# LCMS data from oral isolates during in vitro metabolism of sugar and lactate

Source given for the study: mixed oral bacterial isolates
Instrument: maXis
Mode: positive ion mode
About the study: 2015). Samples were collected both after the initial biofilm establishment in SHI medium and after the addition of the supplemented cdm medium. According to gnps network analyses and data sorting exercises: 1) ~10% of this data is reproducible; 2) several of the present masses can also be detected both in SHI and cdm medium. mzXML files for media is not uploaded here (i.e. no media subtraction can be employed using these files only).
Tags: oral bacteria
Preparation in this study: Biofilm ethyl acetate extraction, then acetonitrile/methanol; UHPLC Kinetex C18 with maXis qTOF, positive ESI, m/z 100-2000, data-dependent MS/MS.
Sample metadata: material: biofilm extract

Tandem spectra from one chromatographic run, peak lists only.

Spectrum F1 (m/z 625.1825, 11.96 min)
m/z 226.950;12.3,313.282;13.2,327.286;12.1,341.315;12.8,342.310;12.8,354.308;12.6,415.974;18.0,454.205;11.9,455.982;19.9,470.348;12.6,472.269;12.3,494.090;12.1,509.277;11.9,540.019;16.2,566.181;12.8,574.355;12.3,587.691;16.9,606.421;13.9,622.027;100.0,623.033;61.2,623.398;17.8,625.181;28.1

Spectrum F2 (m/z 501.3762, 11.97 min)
m/z 209.155;4.1,261.127;4.6,263.047;34.9,281.054;4.6,282.075;4.5,290.751;4.1,304.263;4.7,319.108;31.7,329.165;4.5,337.111;4.1,344.193;4.8,349.268;4.5,372.248;4.8,375.173;35.9,376.176;9.6,378.337;4.1,393.183;7.7,431.235;40.0,487.298;100.0,488.302;24.4,488.376;4.2,501.375;28.4

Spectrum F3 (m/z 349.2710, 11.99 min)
m/z 133.101;12.3,161.075;9.0,176.926;17.4,184.075;12.5,189.022;15.3,203.142;15.9,236.194;11.3,239.241;15.3,255.085;14.6,264.261;15.1,273.132;10.2,295.205;10.2,323.119;9.0,325.353;12.0,326.746;6.6,347.261;23.3,347.285;29.7,347.338;8.2,349.272;100.0

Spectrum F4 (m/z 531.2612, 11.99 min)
m/z 158.029;6.2,168.006;6.5,173.078;12.3,176.902;8.3,188.031;8.0,195.000;6.7,219.996;6.1,284.997;7.1,301.258;7.6,319.112;6.0,324.311;6.5,328.830;6.1,332.209;7.3,339.232;6.0,353.744;7.5,363.136;6.4,378.267;8.0,390.246;8.1,448.850;6.0,471.333;6.6,529.356;7.0,531.262;100.0

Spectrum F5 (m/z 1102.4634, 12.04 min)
m/z 226.967;11.7,383.824;7.9,441.304;8.1,531.258;18.8,590.571;8.3,599.324;7.7,602.608;8.9,614.181;8.3,616.088;7.9,616.174;100.0,616.340;11.5,616.540;7.7,617.178;72.7,618.192;27.5,619.181;8.8,629.947;8.6,634.186;10.3,636.214;8.3,793.517;7.9,893.217;8.4,1053.706;8.1,1102.473;20.7

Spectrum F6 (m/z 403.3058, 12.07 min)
m/z 101.057;6.5,115.073;7.0,121.061;6.9,123.044;7.6,133.080;7.0,159.115;6.7,171.137;100.0,172.139;8.6,173.149;8.1,184.071;22.4,187.152;7.9,197.866;6.5,227.180;7.0,236.891;6.8,245.225;7.0,281.280;6.5,328.257;7.4,343.194;7.2,371.267;7.6,384.210;6.9,385.341;8.6,389.767;7.7

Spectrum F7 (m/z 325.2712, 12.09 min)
m/z 115.071;10.0,165.165;13.7,188.792;7.8,232.291;5.9,244.164;8.8,267.263;8.8,277.092;7.8,282.134;13.5,285.164;13.7,293.356;6.4,295.177;13.5,306.152;10.5,306.201;9.3,309.228;7.6,311.161;12.3,323.194;17.4,323.261;12.5,325.269;100.0

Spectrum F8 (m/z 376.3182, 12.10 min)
m/z 120.067;3.7,128.986;3.1,135.117;3.0,135.969;3.4,193.177;3.6,209.187;4.1,223.132;3.6,229.072;3.4,266.263;3.4,277.760;3.0,295.209;3.5,304.294;4.5,305.040;2.9,329.212;2.9,335.252;3.3,345.270;3.2,355.222;3.4,361.219;3.4,374.235;3.4,374.302;3.4,374.376;4.1,376.319;100.0

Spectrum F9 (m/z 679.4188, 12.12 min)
m/z 184.068;23.4,184.888;11.5,190.149;13.0,353.179;12.4,376.318;22.8,377.323;26.0,415.172;11.5,439.198;14.3,495.272;21.8,521.023;15.4,531.256;36.0,535.502;16.2,548.297;13.4,580.427;13.0,616.190;20.7,617.184;12.4,645.646;15.4,654.165;14.1,663.453;16.0,676.330;15.8,677.556;39.5,679.415;100.0

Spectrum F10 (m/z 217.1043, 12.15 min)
m/z 92.895;8.1,104.951;5.7,118.078;8.2,159.932;7.1,173.976;8.4,175.079;7.1,199.169;3.6,202.058;4.1,217.105;100.0

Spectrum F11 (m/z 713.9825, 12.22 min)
m/z 111.072;13.8,123.116;14.6,133.085;33.3,145.081;17.2,146.982;19.1,158.970;13.6,177.111;25.0,184.071;100.0,199.124;13.8,293.871;14.6,376.317;16.4,377.205;16.6,377.320;16.8,431.297;13.6,575.507;33.5,576.503;20.9,644.011;14.4,703.486;14.8,710.735;13.8,711.501;33.5,712.007;26.1,713.986;41.9

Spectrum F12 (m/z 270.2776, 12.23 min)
m/z 97.060;13.8,109.100;18.5,121.100;14.3,125.128;11.2,129.113;13.6,135.116;11.4,143.104;13.2,147.065;9.9,149.129;12.3,153.127;12.3,158.995;9.9,160.120;14.5,177.164;16.5,193.194;10.5,203.059;13.0,213.034;10.3,224.140;22.0,230.138;10.5,233.225;17.1,255.126;11.0,261.249;10.1,270.279;100.0

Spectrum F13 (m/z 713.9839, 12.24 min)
m/z 124.079;13.6,133.084;48.7,144.080;14.3,166.087;14.1,177.113;17.7,184.072;100.0,221.135;18.5,239.238;18.9,263.225;14.7,290.165;20.8,313.318;13.2,376.315;21.4,377.318;17.1,520.265;14.0,528.483;15.7,575.496;39.1,577.551;45.8,651.154;14.0,711.496;19.3,711.542;39.3,712.021;19.4,713.979;26.1

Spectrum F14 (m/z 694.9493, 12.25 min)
m/z 133.083;49.3,141.885;21.3,184.074;25.5,199.096;20.5,243.144;18.8,265.180;18.6,276.153;18.0,311.757;20.5,339.253;17.4,419.224;20.8,422.246;19.9,439.340;20.5,530.390;18.0,541.134;17.7,627.410;19.4,654.171;19.1,690.205;21.3,691.575;28.5,691.970;50.7,692.472;89.7,692.962;55.4,694.943;100.0

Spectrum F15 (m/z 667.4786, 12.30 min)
m/z 113.058;39.6,123.084;49.7,133.084;100.0,134.091;39.6,144.075;75.8,146.092;40.3,166.088;40.9,177.109;71.2,183.041;47.6,184.072;73.8,188.108;51.0,289.155;42.3,378.202;39.6,473.315;41.6,477.225;42.9,487.314;45.0,531.262;39.6,603.385;43.6,616.167;42.9,658.970;74.5,661.446;77.9,665.476;73.1

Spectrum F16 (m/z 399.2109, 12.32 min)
m/z 115.986;3.9,121.068;6.9,121.966;5.2,124.082;4.2,135.018;4.3,141.053;5.2,153.068;4.2,164.005;4.2,177.055;5.9,182.823;3.9,184.078;5.5,184.126;4.7,251.109;4.9,291.115;4.8,291.273;4.5,300.147;4.4,337.184;4.1,355.349;5.1,374.660;4.7,380.266;5.2,397.323;4.0,399.211;100.0

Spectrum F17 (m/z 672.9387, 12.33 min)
m/z 133.082;22.3,158.972;12.7,166.089;13.4,177.110;9.2,184.073;100.0,186.082;8.9,219.177;9.2,283.271;10.1,336.289;9.2,340.302;8.9,357.218;9.2,361.263;9.5,421.237;9.8,429.293;9.6,529.369;12.5,601.375;9.8,601.565;9.9,616.173;24.7,659.280;23.1,669.950;26.3,670.460;16.0,672.935;28.1

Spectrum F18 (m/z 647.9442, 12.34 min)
m/z 133.087;32.5,144.069;15.6,177.114;19.8,210.115;15.4,225.261;15.0,273.700;14.0,322.726;14.0,333.189;17.9,334.695;15.8,335.289;15.0,339.285;17.5,341.303;18.5,421.233;16.0,441.309;15.4,525.180;16.7,616.171;16.5,637.316;15.2,637.455;17.1,639.919;18.7,645.472;19.1,645.966;28.6,647.942;100.0

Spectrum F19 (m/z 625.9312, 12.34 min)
m/z 117.089;16.9,133.085;34.6,134.091;11.8,144.075;11.2,177.114;12.5,313.279;14.1,339.288;18.8,341.297;21.0,377.212;14.6,393.969;11.3,505.291;11.5,605.546;13.4,615.436;13.4,615.929;14.6,616.173;14.7,617.412;30.0,617.914;14.4,623.034;12.1,623.458;27.1,623.953;37.1,624.164;12.9,625.929;100.0

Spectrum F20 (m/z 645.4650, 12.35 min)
m/z 111.118;36.0,124.078;38.1,133.086;76.2,144.072;38.1,177.110;64.6,188.102;41.3,283.172;38.6,331.191;36.0,339.281;44.4,344.262;40.7,363.789;34.9,366.266;59.8,377.214;71.4,525.443;34.4,581.257;40.2,637.456;52.4,639.297;35.4,639.416;57.1,641.964;34.4,642.516;65.1,643.288;64.0,645.470;100.0

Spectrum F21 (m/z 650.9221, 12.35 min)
m/z 144.079;5.8,333.193;4.8,335.254;9.0,335.288;5.2,336.282;11.2,337.025;13.7,337.281;6.0,339.286;80.7,339.363;5.7,340.289;6.6,393.085;9.4,394.086;5.4,525.173;14.1,527.294;4.9,581.239;63.0,582.250;9.6,637.302;100.0,638.300;15.8,648.440;10.4,648.941;5.8,649.156;4.8,650.925;22.0

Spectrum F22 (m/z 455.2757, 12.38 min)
m/z 124.038;8.8,135.117;13.9,144.959;10.0,149.097;10.9,156.006;10.3,161.030;12.0,184.071;10.0,189.017;10.9,201.149;12.4,225.058;11.3,252.883;10.7,259.030;12.4,301.106;11.1,339.288;16.7,342.292;9.8,352.985;9.6,356.130;9.4,411.196;11.5,448.888;9.6,452.306;9.6,452.335;9.0,455.277;100.0

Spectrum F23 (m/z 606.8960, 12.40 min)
m/z 124.082;23.0,133.087;28.1,177.113;19.5,186.084;12.8,243.109;12.2,265.164;15.2,377.216;46.2,455.274;13.4,483.787;13.4,509.271;16.9,510.287;12.8,549.579;12.4,584.467;15.0,595.406;16.5,595.906;22.4,596.407;27.5,599.402;12.4,603.453;15.3,603.917;22.8,604.423;37.8,604.926;39.9,606.896;100.0

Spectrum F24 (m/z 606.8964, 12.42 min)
m/z 111.078;15.8,133.085;23.0,153.159;16.3,177.115;21.6,210.118;18.8,225.258;19.1,287.698;14.9,311.264;15.8,337.270;30.2,339.285;20.9,347.842;14.9,353.305;22.3,366.270;21.6,394.752;14.6,436.312;14.4,462.368;16.7,562.092;16.3,603.467;18.4,603.914;63.5,604.422;77.9,604.922;40.0,606.897;100.0

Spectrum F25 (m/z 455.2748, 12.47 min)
m/z 111.044;12.8,114.090;15.0,129.049;8.9,131.024;8.0,140.143;8.5,149.019;8.9,164.160;7.9,190.095;9.9,191.179;11.3,201.154;8.0,211.167;9.7,229.153;7.9,252.140;7.5,253.081;8.0,288.143;13.0,324.192;8.9,335.740;9.2,345.133;8.7,379.122;10.1,439.010;8.7,453.312;8.9,455.277;100.0

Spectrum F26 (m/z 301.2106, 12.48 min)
m/z 127.079;5.8,133.146;5.7,140.138;5.9,143.083;8.0,153.055;8.8,163.903;5.7,166.163;8.7,177.116;5.4,179.793;6.4,195.099;6.1,208.170;5.7,213.165;5.4,215.193;6.6,226.022;7.0,230.866;10.6,240.241;6.1,258.251;12.2,259.257;6.2,283.174;6.5,284.171;6.6,299.256;7.3,301.212;100.0

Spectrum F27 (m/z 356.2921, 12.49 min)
m/z 95.082;9.6,97.050;11.4,119.893;9.8,121.100;13.8,157.011;11.4,159.120;10.0,166.994;9.8,199.183;10.5,209.086;20.8,231.138;10.5,249.216;11.2,255.237;12.4,295.027;10.7,301.285;12.1,306.330;16.1,312.140;14.9,331.215;16.1,331.305;9.6,340.165;12.6,341.288;10.0,354.304;22.1,356.292;100.0

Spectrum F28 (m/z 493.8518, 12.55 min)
m/z 121.103;26.5,133.100;28.1,144.074;34.2,177.110;43.9,188.103;23.8,276.155;38.4,283.176;32.6,299.177;23.8,307.197;23.5,362.222;25.3,368.270;24.1,373.214;83.8,373.726;50.9,377.200;26.2,475.295;25.3,481.263;24.7,485.335;100.0,485.843;35.4,486.340;30.2,491.341;23.5,492.295;29.0,493.852;68.9

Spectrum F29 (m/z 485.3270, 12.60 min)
m/z 130.061;8.5,144.076;12.3,188.096;13.3,200.146;8.6,211.037;11.3,228.858;9.3,232.136;15.0,239.259;9.3,263.044;18.8,326.264;8.8,327.285;8.6,329.175;11.1,346.168;9.0,376.170;15.1,399.227;9.6,431.235;20.6,444.245;8.6,453.337;12.3,482.311;13.3,482.413;9.8,483.284;9.6,485.322;100.0

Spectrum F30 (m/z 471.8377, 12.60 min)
m/z 107.050;27.9,133.087;23.1,136.045;30.0,144.077;24.8,188.100;25.2,210.112;44.1,221.138;23.4,251.178;31.7,340.220;22.1,348.725;26.6,351.204;100.0,366.270;22.1,437.235;26.2,451.312;24.1,460.837;24.1,463.330;34.1,463.433;32.1,463.826;28.6,464.322;22.1,469.293;91.7,469.377;48.6,470.296;96.9
